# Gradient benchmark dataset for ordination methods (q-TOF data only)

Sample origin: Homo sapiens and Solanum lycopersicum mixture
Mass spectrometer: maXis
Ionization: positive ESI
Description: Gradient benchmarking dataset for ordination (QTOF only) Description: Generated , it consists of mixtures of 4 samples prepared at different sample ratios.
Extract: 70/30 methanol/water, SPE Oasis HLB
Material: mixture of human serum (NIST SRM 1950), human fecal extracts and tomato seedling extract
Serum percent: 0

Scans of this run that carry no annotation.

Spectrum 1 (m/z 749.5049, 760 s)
[309.2408 ... 100, 335.2569 ... 65, 307.2242 ... 24, 310.2436 ... 23, 587.4662 ... 22, 261.2178 ... 21, 149.1326 ... 21, 336.2599 ... 18, 217.1945 ... 17, 337.2732 ... 17, 173.1300 ... 14, 147.1143 ... 13, 121.0993 ... 12, 135.1129 ... 11, 95.0842 ... 11, 243.2069 ... 10, 133.1003 ... 10, 159.1165 ... 9, 233.1874 ... 9, 145.0988 ... 9, 569.4546 ... 8, 107.0832 ... 8, 109.0988 ... 8, 137.1340 ... 8, 317.2437 ... 8, 161.1350 ... 8, 119.0823 ... 7, 588.4751 ... 7, 273.2220 ... 7, 213.1635 ... 7, 259.2050 ... 7, 369.2366 ... 7, 301.2141 ... 7, 163.1443 ... 7, 123.1169 ... 7, 627.4559 ... 6]

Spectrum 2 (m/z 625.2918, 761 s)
[622.0287 ... 100, 623.0321 ... 30, 540.0064 ... 16, 477.9891 ... 7, 558.0168 ... 5, 475.9939 ... 4, 541.0100 ... 3, 393.9715 ... 3, 455.9884 ... 3, 415.9741 ... 2, 331.9532 ... 2, 413.9749 ... 2]

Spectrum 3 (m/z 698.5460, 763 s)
[262.2517 ... 100, 280.2628 ... 15, 263.2551 ... 14, 233.2312 ... 9, 518.4888 ... 9, 500.4704 ... 8, 695.5031 ... 7, 275.1986 ... 6, 227.0904 ... 5, 148.9785 ... 5, 245.2286 ... 5, 311.2616 ... 4, 253.1143 ... 4, 209.0766 ... 4, 98.9817 ... 4, 299.0651 ... 4, 575.5050 ... 4]

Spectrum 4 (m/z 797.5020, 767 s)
[519.2925 ... 100, 520.2973 ... 26, 335.2586 ... 10, 497.3132 ... 6, 521.2963 ... 6, 184.0741 ... 4, 261.2220 ... 4, 121.0997 ... 3, 336.2641 ... 3, 185.0394 ... 2]

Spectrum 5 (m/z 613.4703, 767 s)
[335.2575 ... 100, 261.2214 ... 96, 259.2076 ... 67, 147.1162 ... 60, 161.1320 ... 59, 133.0999 ... 54, 121.1005 ... 51, 337.2713 ... 49, 595.4698 ... 48, 159.1167 ... 48, 173.1313 ... 47, 336.2616 ... 44, 135.1151 ... 38, 149.1305 ... 37, 163.1458 ... 35, 187.1456 ... 33, 145.1008 ... 33, 109.0993 ... 32, 521.4310 ... 30, 539.4473 ... 28, 189.1624 ... 27, 95.0840 ... 27, 333.2409 ... 27, 123.1160 ... 26, 201.1624 ... 26, 596.4783 ... 26, 199.1475 ... 23, 313.2491 ... 21, 241.1921 ... 20, 338.2765 ... 19, 171.1141 ... 19, 175.1472 ... 18, 227.1753 ... 18, 260.2068 ... 17, 107.0856 ... 17, 540.4442 ... 17]

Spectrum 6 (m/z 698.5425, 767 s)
[262.2519 ... 100, 263.2556 ... 18, 280.2621 ... 13, 250.2523 ... 8, 518.4930 ... 8, 256.2649 ... 4, 500.4780 ... 3, 680.5427 ... 3, 264.2614 ... 3, 281.2650 ... 2, 501.4901 ... 2]

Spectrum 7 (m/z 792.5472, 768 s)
[335.2568 ... 100, 336.2613 ... 25, 261.2203 ... 18, 519.2969 ... 11, 595.4736 ... 10, 149.1305 ... 7, 337.2689 ... 7, 107.0839 ... 6, 135.1171 ... 6, 133.0984 ... 6, 123.1147 ... 6, 259.2066 ... 5, 613.4897 ... 5, 333.2387 ... 5, 243.2099 ... 5, 596.4688 ... 4, 175.1488 ... 4, 173.1322 ... 4, 262.2211 ... 3, 159.1187 ... 3, 161.1289 ... 3, 338.2742 ... 3, 95.0843 ... 3, 147.1187 ... 3, 279.2247 ... 3, 260.2023 ... 2, 163.1469 ... 2, 187.1483 ... 2, 121.1001 ... 2, 189.1606 ... 2, 614.4998 ... 2, 539.4549 ... 2, 307.1567 ... 2]

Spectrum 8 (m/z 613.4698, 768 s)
[335.2573 ... 100, 261.2210 ... 65, 337.2742 ... 56, 595.4708 ... 55, 259.2037 ... 54, 147.1157 ... 51, 109.0994 ... 50, 159.1164 ... 48, 149.1313 ... 45, 121.0999 ... 43, 133.0999 ... 42, 173.1317 ... 41, 135.1155 ... 38, 161.1305 ... 37, 145.1007 ... 34, 521.4340 ... 33, 95.0844 ... 33, 333.2408 ... 31, 336.2614 ... 30, 187.1470 ... 28, 119.0838 ... 28, 539.4431 ... 27, 163.1471 ... 26, 107.0827 ... 26, 175.1482 ... 26, 241.1911 ... 23, 262.2239 ... 21, 596.4796 ... 21, 201.1629 ... 21, 189.1628 ... 20, 131.0836 ... 20, 93.0692 ... 19, 215.1773 ... 18, 123.1159 ... 18, 185.1297 ... 17, 217.1955 ... 16]

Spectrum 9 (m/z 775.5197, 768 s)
[335.2574 ... 100, 336.2605 ... 24, 261.2218 ... 23, 613.4808 ... 19, 161.1310 ... 12, 369.2390 ... 11, 121.0984 ... 11, 337.2697 ... 10, 147.1164 ... 10, 109.0999 ... 9, 135.1151 ... 9, 259.2053 ... 9, 173.1326 ... 8, 159.1160 ... 8, 145.1004 ... 7, 614.4826 ... 7, 149.1316 ... 7, 317.2472 ... 6, 405.2617 ... 6, 95.0825 ... 6, 262.2249 ... 5, 187.1460 ... 5, 303.2319 ... 5, 333.2430 ... 5, 595.4744 ... 5, 163.1455 ... 5, 243.2124 ... 5, 387.2525 ... 5, 345.2416 ... 5, 133.0970 ... 5, 119.0836 ... 5, 277.2133 ... 4, 131.0821 ... 4, 105.0702 ... 4, 183.1153 ... 4, 184.0723 ... 4]

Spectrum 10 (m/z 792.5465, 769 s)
[335.2566 ... 100, 336.2621 ... 23, 261.2213 ... 18, 595.4716 ... 8, 337.2693 ... 8, 519.2863 ... 8, 109.0983 ... 6, 259.2046 ... 6, 184.0732 ... 6, 135.1181 ... 5, 613.4785 ... 4, 107.0836 ... 4, 147.1168 ... 4, 163.1454 ... 4, 333.2430 ... 4, 243.2089 ... 4, 614.4899 ... 3, 121.0970 ... 3, 133.0966 ... 3, 161.1293 ... 3, 149.1306 ... 3, 95.0878 ... 3, 596.4755 ... 3, 130.1575 ... 3, 123.1176 ... 3, 187.1466 ... 3, 81.0693 ... 3, 137.1349 ... 3, 262.2220 ... 2, 119.0826 ... 2, 317.2458 ... 2, 295.2270 ... 2, 241.1916 ... 2, 263.2326 ... 2, 260.2130 ... 2]

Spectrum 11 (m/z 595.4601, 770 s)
[310.3096 ... 100, 311.3160 ... 25, 327.3355 ... 21, 309.3260 ... 19, 338.3433 ... 8, 312.3280 ... 7, 539.4528 ... 7, 261.2295 ... 6, 328.3452 ... 6, 282.2860 ... 6, 340.3565 ... 6, 119.0833 ... 5, 593.6091 ... 5, 283.2642 ... 5, 94.0719 ... 5, 95.0851 ... 5, 281.2944 ... 4, 313.2806 ... 4, 171.1202 ... 4, 83.0821 ... 3, 229.1983 ... 3, 190.1660 ... 3, 312.2655 ... 3, 204.0948 ... 3, 327.2877 ... 3, 339.3346 ... 3]

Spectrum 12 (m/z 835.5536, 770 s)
[335.2578 ... 100, 184.0714 ... 27, 261.2195 ... 26, 336.2603 ... 20, 337.2713 ... 13, 259.2048 ... 10, 109.0985 ... 9, 121.0991 ... 8, 613.4785 ... 8, 595.4743 ... 8, 147.1130 ... 6, 596.4836 ... 6, 107.0859 ... 5, 243.2086 ... 5, 133.1012 ... 5, 333.2435 ... 5, 185.1279 ... 5, 123.1139 ... 5, 614.4844 ... 5, 263.2350 ... 5, 161.1292 ... 5, 187.1483 ... 4, 135.1152 ... 4, 262.2293 ... 4, 338.2606 ... 4, 159.1179 ... 4, 175.1375 ... 3, 167.1425 ... 3, 335.1788 ... 3, 317.2449 ... 3, 173.1302 ... 3, 93.0674 ... 3, 280.2334 ... 3, 245.2307 ... 3, 299.2350 ... 3, 521.4308 ... 3]

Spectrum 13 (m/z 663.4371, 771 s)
[495.2641 ... 100, 439.1976 ... 44, 551.3274 ... 38, 496.2662 ... 33, 552.3292 ... 21, 607.4022 ... 18, 440.2067 ... 17, 383.1384 ... 10, 622.0405 ... 8, 101.0608 ... 7, 495.1951 ... 6, 549.4774 ... 5, 440.0959 ... 5, 498.2731 ... 5, 554.3399 ... 5, 123.1152 ... 5, 191.1069 ... 5]

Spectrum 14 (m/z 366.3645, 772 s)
[284.2951 ... 100, 285.2961 ... 12, 102.0882 ... 9, 163.0338 ... 5, 228.2207 ... 5]

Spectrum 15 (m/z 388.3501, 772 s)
[122.0952 ... 100, 107.0733 ... 28, 123.0971 ... 10, 105.0673 ... 7, 139.1071 ... 5]

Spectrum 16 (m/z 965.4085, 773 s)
[797.5170 ... 100, 798.5179 ... 46, 519.2925 ... 16, 799.5298 ... 16, 520.3018 ... 8, 797.4377 ... 8, 798.2756 ... 3]

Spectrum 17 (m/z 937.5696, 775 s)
[659.3607 ... 100, 681.3477 ... 62, 797.5182 ... 47, 798.5140 ... 33, 660.3690 ... 30, 682.3448 ... 25, 313.2682 ... 19, 775.5362 ... 15, 519.3015 ... 11, 661.3691 ... 10, 497.3118 ... 10, 91.0361 ... 9, 123.0420 ... 9, 776.5412 ... 9, 365.1006 ... 8]

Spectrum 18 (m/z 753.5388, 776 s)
[313.2731 ... 100, 335.2566 ... 51, 261.2210 ... 35, 314.2776 ... 17, 627.4578 ... 14, 573.4850 ... 12, 336.2607 ... 12, 243.2082 ... 9, 163.1461 ... 9, 262.2238 ... 9, 239.2375 ... 7, 173.1329 ... 6, 293.2079 ... 6, 149.1292 ... 5, 159.1170 ... 5, 369.2416 ... 5, 109.0965 ... 5, 145.0980 ... 5, 121.0997 ... 5, 105.0649 ... 5, 592.5049 ... 5, 591.4945 ... 4, 628.4682 ... 4, 574.4906 ... 4, 377.2708 ... 4, 317.2502 ... 4, 303.2269 ... 4, 301.2131 ... 4, 345.2374 ... 4, 479.2963 ... 4, 123.1145 ... 3, 187.1475 ... 3, 315.2835 ... 3, 139.1096 ... 3, 337.2611 ... 3, 273.2216 ... 3]

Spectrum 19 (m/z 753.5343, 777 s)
[313.2725 ... 100, 335.2591 ... 45, 261.2216 ... 26, 314.2795 ... 21, 573.4843 ... 10, 336.2641 ... 10, 239.2327 ... 8, 243.2122 ... 8, 95.0843 ... 6, 259.2070 ... 6, 262.2236 ... 5, 133.0982 ... 5, 317.2458 ... 5, 315.2813 ... 5, 109.1011 ... 5, 574.4918 ... 4, 121.0993 ... 4, 123.1140 ... 4, 591.4896 ... 4, 161.1305 ... 4, 345.2324 ... 4, 173.1315 ... 4, 147.1150 ... 4, 369.2469 ... 3, 293.2119 ... 3, 163.1467 ... 3, 149.1315 ... 3, 177.1627 ... 3, 405.2652 ... 3, 303.2316 ... 3, 184.0713 ... 3, 135.1110 ... 3, 177.1260 ... 3, 627.4720 ... 3, 199.1479 ... 2, 257.2536 ... 2]

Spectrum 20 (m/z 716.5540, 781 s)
[264.2684 ... 100, 252.2674 ... 26, 265.2705 ... 17, 518.4949 ... 10, 282.2757 ... 9, 519.4988 ... 5, 536.5030 ... 5, 272.2586 ... 5, 253.2720 ... 4, 506.4921 ... 4, 520.5076 ... 4, 537.5095 ... 4, 283.2818 ... 3, 507.4974 ... 3, 184.0701 ... 2]

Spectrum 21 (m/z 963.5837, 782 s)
[683.3635 ... 100, 313.2760 ... 36, 684.3611 ... 35, 335.2556 ... 19, 336.2687 ... 18, 801.5362 ... 18, 802.5452 ... 17, 573.4954 ... 16, 337.2693 ... 15, 243.2149 ... 15, 314.2730 ... 14]

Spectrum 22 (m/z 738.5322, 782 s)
[625.4453 ... 100, 627.4764 ... 34, 373.2396 ... 25, 313.2731 ... 24, 343.2790 ... 24, 629.4622 ... 23, 736.5351 ... 22, 626.4469 ... 22, 134.9834 ... 19, 118.0935 ... 18, 277.2081 ... 15, 181.0800 ... 15, 241.1864 ... 15, 97.0974 ... 15, 342.2742 ... 14, 109.0995 ... 14, 117.0585 ... 14, 304.2288 ... 13, 335.2371 ... 13, 624.4228 ... 13, 374.2550 ... 13]

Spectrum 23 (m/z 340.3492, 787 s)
[93.0686 ... 100, 100.0753 ... 82, 109.0992 ... 67, 95.0853 ... 66, 135.1176 ... 65, 163.1501 ... 65, 121.1005 ... 64, 149.1309 ... 64, 128.1029 ... 61, 214.2144 ... 53, 102.0868 ... 51, 242.2530 ... 47, 304.3080 ... 45, 256.2649 ... 44, 177.1343 ... 44, 198.1834 ... 40, 78.0862 ... 39]

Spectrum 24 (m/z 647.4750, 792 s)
[335.2221 ... 100, 391.2411 ... 77, 313.2724 ... 30, 591.3546 ... 28, 645.4747 ... 21, 291.1562 ... 20, 315.2039 ... 18, 336.2199 ... 17, 101.0564 ... 15, 178.0589 ... 15]

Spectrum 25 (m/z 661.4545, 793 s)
[495.2661 ... 100, 551.3268 ... 52, 439.1985 ... 43, 349.1997 ... 27, 405.2224 ... 24, 496.2657 ... 24, 607.3972 ... 22, 552.3284 ... 17, 440.2186 ... 10, 547.4203 ... 9, 350.2078 ... 8, 179.1052 ... 7, 201.1610 ... 7, 209.0739 ... 6, 137.0570 ... 6, 178.9036 ... 6, 313.2825 ... 6, 313.1302 ... 5, 265.1188 ... 5, 161.0593 ... 5, 406.2295 ... 5, 363.1761 ... 5]

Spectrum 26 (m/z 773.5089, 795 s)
[773.5171 ... 100, 495.2858 ... 17, 277.1769 ... 15, 613.4462 ... 12, 184.0759 ... 11, 521.3063 ... 10, 493.2874 ... 8, 519.3000 ... 7, 137.0577 ... 7, 496.2965 ... 5, 770.4828 ... 5, 493.2534 ... 4, 313.2823 ... 4, 175.1316 ... 3, 369.2019 ... 3, 109.0992 ... 3, 263.2556 ... 3, 614.4803 ... 3, 771.4797 ... 3, 259.2192 ... 3, 204.1760 ... 3, 211.0513 ... 3, 335.2538 ... 3, 278.1561 ... 3]

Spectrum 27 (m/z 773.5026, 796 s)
[495.2914 ... 100, 519.2931 ... 57, 496.2925 ... 29, 520.2930 ... 22, 277.1805 ... 20, 613.4457 ... 18, 311.2538 ... 13, 184.0671 ... 12, 135.1131 ... 12, 219.2126 ... 10, 243.0795 ... 9, 337.2693 ... 9, 493.2706 ... 9, 137.0578 ... 9, 614.4624 ... 9, 497.3038 ... 8, 185.0430 ... 7, 107.0880 ... 7, 313.2668 ... 7, 279.1903 ... 7, 278.1846 ... 6, 473.3052 ... 5, 101.0248 ... 5, 521.3158 ... 5, 121.1012 ... 5, 249.1800 ... 5, 281.0949 ... 5, 112.9877 ... 4, 117.0534 ... 4, 125.0027 ... 4]

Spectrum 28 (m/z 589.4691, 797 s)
[311.2585 ... 100, 261.2214 ... 71, 335.2577 ... 70, 571.4693 ... 44, 121.0997 ... 36, 135.1171 ... 29, 312.2620 ... 26, 109.0989 ... 26, 149.1295 ... 25, 159.1181 ... 25, 137.1295 ... 22, 95.0851 ... 21, 243.2109 ... 20, 163.1483 ... 20, 497.4260 ... 20, 123.1133 ... 19, 336.2604 ... 16, 237.2222 ... 15, 175.1440 ... 15, 107.0850 ... 13, 173.1316 ... 13, 317.2445 ... 12, 262.2173 ... 12, 515.4402 ... 11, 163.1154 ... 11, 337.2718 ... 11, 498.4452 ... 10, 297.2415 ... 10, 147.1151 ... 10, 247.2057 ... 10, 321.2401 ... 10, 191.1450 ... 10, 227.1597 ... 10, 572.4869 ... 10, 279.2101 ... 10, 211.1488 ... 10]

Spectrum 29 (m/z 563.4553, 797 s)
[313.2720 ... 100, 215.1797 ... 50, 307.2245 ... 47, 233.1902 ... 40, 135.1153 ... 30, 121.0972 ... 25, 234.1951 ... 20, 149.1312 ... 18, 239.2339 ... 17, 310.3091 ... 13, 314.2732 ... 12, 257.2450 ... 12, 173.1308 ... 11, 308.2310 ... 11, 205.1944 ... 10, 133.0991 ... 10, 282.2791 ... 9, 107.0800 ... 9, 145.0975 ... 9, 123.1192 ... 8, 191.1829 ... 8, 159.1169 ... 8, 216.1812 ... 7, 147.1154 ... 7, 109.0988 ... 7, 189.1538 ... 7, 122.1054 ... 7, 131.0844 ... 6, 95.0806 ... 6, 166.1707 ... 6, 195.0954 ... 6, 289.2170 ... 5, 99.0788 ... 5, 157.1204 ... 4, 127.1037 ... 4, 177.1253 ... 4]

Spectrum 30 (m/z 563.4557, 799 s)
[313.2716 ... 100, 215.1787 ... 69, 307.2246 ... 58, 233.1885 ... 55, 135.1153 ... 24, 314.2760 ... 22, 308.2285 ... 18, 216.1822 ... 17, 121.1006 ... 15, 109.0993 ... 15, 173.1334 ... 14, 205.1929 ... 14, 149.1322 ... 13, 107.0832 ... 12, 147.1149 ... 12, 123.1163 ... 11, 159.1158 ... 11, 133.1027 ... 11, 145.1005 ... 10, 131.0832 ... 9, 93.0677 ... 9, 234.1941 ... 8, 257.2466 ... 8, 289.2171 ... 7, 119.0827 ... 7, 187.1473 ... 6, 95.0856 ... 6, 546.4608 ... 6, 150.1339 ... 6, 189.1648 ... 6, 239.2355 ... 6, 545.4534 ... 5, 97.0992 ... 5, 137.0941 ... 5, 149.0995 ... 5, 282.2792 ... 4]

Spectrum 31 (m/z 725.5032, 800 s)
[313.2718 ... 100, 307.2261 ... 56, 685.4332 ... 48, 215.1776 ... 32, 135.1145 ... 24, 233.1881 ... 23, 314.2730 ... 16, 109.0993 ... 16, 495.2698 ... 16, 686.4382 ... 14, 545.4479 ... 14, 551.3201 ... 12, 496.2732 ... 12, 121.1006 ... 11, 239.2380 ... 11, 289.2175 ... 10, 439.1974 ... 10, 552.3339 ... 10, 663.4435 ... 10, 159.1151 ... 10, 234.1954 ... 9, 93.0697 ... 9, 291.2006 ... 9, 308.2232 ... 9, 607.3917 ... 9, 133.0979 ... 8, 149.0927 ... 8, 608.3848 ... 8, 149.1324 ... 8, 161.1347 ... 7, 257.2417 ... 7, 175.1453 ... 7, 137.1354 ... 6, 145.0947 ... 6, 125.0600 ... 6, 317.2057 ... 6]

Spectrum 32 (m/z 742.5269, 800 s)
[313.2730 ... 100, 307.2235 ... 93, 215.1784 ... 33, 308.2284 ... 33, 314.2752 ... 21, 233.1893 ... 18, 545.4597 ... 17, 149.1270 ... 16, 546.4649 ... 13, 121.0966 ... 12, 491.2687 ... 10, 171.1121 ... 9, 497.3073 ... 9, 95.0855 ... 8, 147.1192 ... 8, 199.1449 ... 7, 135.1138 ... 7, 184.0741 ... 7, 205.1907 ... 7, 627.4437 ... 7, 545.4212 ... 7, 163.1123 ... 6, 633.4296 ... 6, 306.2930 ... 6, 173.1358 ... 5, 273.1906 ... 5, 216.1802 ... 5, 241.1902 ... 5, 629.4759 ... 5, 175.1131 ... 5, 686.5464 ... 5]

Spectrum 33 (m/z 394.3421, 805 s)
[394.3449 ... 100, 134.0953 ... 29, 379.3105 ... 6, 322.2538 ... 5, 392.2015 ... 5, 181.0791 ... 5, 86.0593 ... 5]

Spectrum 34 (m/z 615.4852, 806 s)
[335.2592 ... 100, 337.2715 ... 91, 597.4825 ... 66, 261.2195 ... 49, 173.1325 ... 42, 263.2329 ... 40, 147.1171 ... 33, 105.0669 ... 33, 598.4821 ... 33, 163.1496 ... 32, 542.4641 ... 32, 121.0997 ... 30, 541.4584 ... 30, 95.0836 ... 30, 159.1191 ... 29, 135.1135 ... 29, 149.1326 ... 28, 107.0853 ... 26, 203.1788 ... 26, 259.2076 ... 26, 119.0847 ... 25, 175.1456 ... 24, 305.2468 ... 24, 477.3640 ... 23, 133.1004 ... 23, 161.1358 ... 22, 245.2236 ... 21, 331.2948 ... 20, 399.3633 ... 20, 523.4434 ... 19, 439.3613 ... 18, 545.4208 ... 18, 269.2122 ... 18, 185.1323 ... 18, 145.1000 ... 17, 361.2755 ... 17]

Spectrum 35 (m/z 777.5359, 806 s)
[337.2721 ... 100, 335.2537 ... 63, 774.5245 ... 40, 615.4986 ... 27, 109.0995 ... 25, 336.2591 ... 24, 338.2742 ... 24, 775.5219 ... 23, 261.2231 ... 21, 259.2069 ... 21, 149.1317 ... 20, 107.0830 ... 18, 184.0706 ... 16, 159.1171 ... 12, 492.2733 ... 12, 217.1545 ... 11, 97.0628 ... 11, 405.2651 ... 11, 95.0836 ... 10, 333.2462 ... 9, 723.5170 ... 9, 187.1436 ... 8, 262.2194 ... 8, 193.1254 ... 8, 340.2982 ... 8, 371.2572 ... 8, 157.1001 ... 8, 598.4942 ... 8, 161.1334 ... 8, 491.2532 ... 8, 401.2638 ... 7, 263.2292 ... 7, 339.2924 ... 7, 121.1004 ... 7, 742.5302 ... 7, 261.1832 ... 7]

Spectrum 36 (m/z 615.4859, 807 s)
[337.2726 ... 100, 335.2576 ... 98, 261.2197 ... 88, 597.4869 ... 72, 135.1143 ... 47, 109.1002 ... 46, 121.0995 ... 43, 95.0835 ... 41, 175.1466 ... 40, 598.4904 ... 40, 147.1147 ... 38, 259.2035 ... 38, 149.1323 ... 35, 131.0838 ... 32, 263.2362 ... 32, 133.0997 ... 31, 107.0825 ... 30, 187.1487 ... 28, 163.1466 ... 28, 161.1315 ... 27, 541.4601 ... 26, 523.4496 ... 25, 159.1156 ... 23, 243.2108 ... 23, 119.0828 ... 22, 233.2277 ... 20, 185.1324 ... 20, 287.2345 ... 18, 201.1605 ... 17, 339.2933 ... 17, 191.1762 ... 17, 177.1631 ... 16, 205.1929 ... 16, 338.2755 ... 16, 336.2610 ... 16, 245.2253 ... 16]

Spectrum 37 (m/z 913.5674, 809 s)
[657.3426 ... 100, 751.5334 ... 43, 799.5261 ... 38, 249.1172 ... 30, 347.0838 ... 30, 281.1616 ... 30, 659.3769 ... 28]

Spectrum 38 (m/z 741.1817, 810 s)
[299.0609 ... 100, 359.0283 ... 66, 167.0553 ... 40, 239.0943 ... 37, 225.0425 ... 33, 300.0611 ... 31, 149.0423 ... 24, 281.0497 ... 23, 360.0301 ... 22, 344.9766 ... 22, 415.0380 ... 20, 341.0206 ... 20, 301.0605 ... 19, 355.0691 ... 18, 285.0090 ... 18, 416.0356 ... 14, 361.0263 ... 14, 221.0853 ... 13, 429.0912 ... 12, 282.0521 ... 11, 147.0646 ... 10, 629.4801 ... 10, 240.0940 ... 9, 326.9660 ... 8, 417.0333 ... 8, 262.2544 ... 7, 226.0439 ... 7, 168.0565 ... 7, 306.2740 ... 6, 356.0708 ... 6, 266.9981 ... 6, 223.0637 ... 6, 304.2602 ... 6, 343.0034 ... 5, 286.0109 ... 5, 342.0233 ... 5]

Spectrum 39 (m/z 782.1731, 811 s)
[184.0724 ... 100, 356.0686 ... 4, 357.0704 ... 4, 358.0678 ... 4, 185.0757 ... 4, 299.0606 ... 3, 355.0677 ... 2, 301.0550 ... 2, 300.0617 ... 2]

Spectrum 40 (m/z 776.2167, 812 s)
[355.0685 ... 100, 299.0615 ... 58, 359.0287 ... 42, 223.0630 ... 37, 356.0696 ... 33, 285.0101 ... 33, 371.0996 ... 21, 357.0680 ... 20, 429.0883 ... 20, 225.0418 ... 20, 360.0284 ... 19, 167.0552 ... 13, 300.0613 ... 12, 361.0277 ... 11, 341.0178 ... 11, 281.0498 ... 10, 266.9984 ... 8, 372.0998 ... 8, 430.0885 ... 8, 297.0813 ... 8, 149.0429 ... 7, 224.0636 ... 7, 301.0585 ... 7, 373.0844 ... 7, 415.0357 ... 6, 286.0102 ... 6, 226.0436 ... 5, 445.1181 ... 5, 431.0833 ... 4, 287.0085 ... 4, 239.0934 ... 4, 358.0693 ... 4, 342.0159 ... 4, 446.1224 ... 3, 344.9749 ... 3, 303.0216 ... 3]
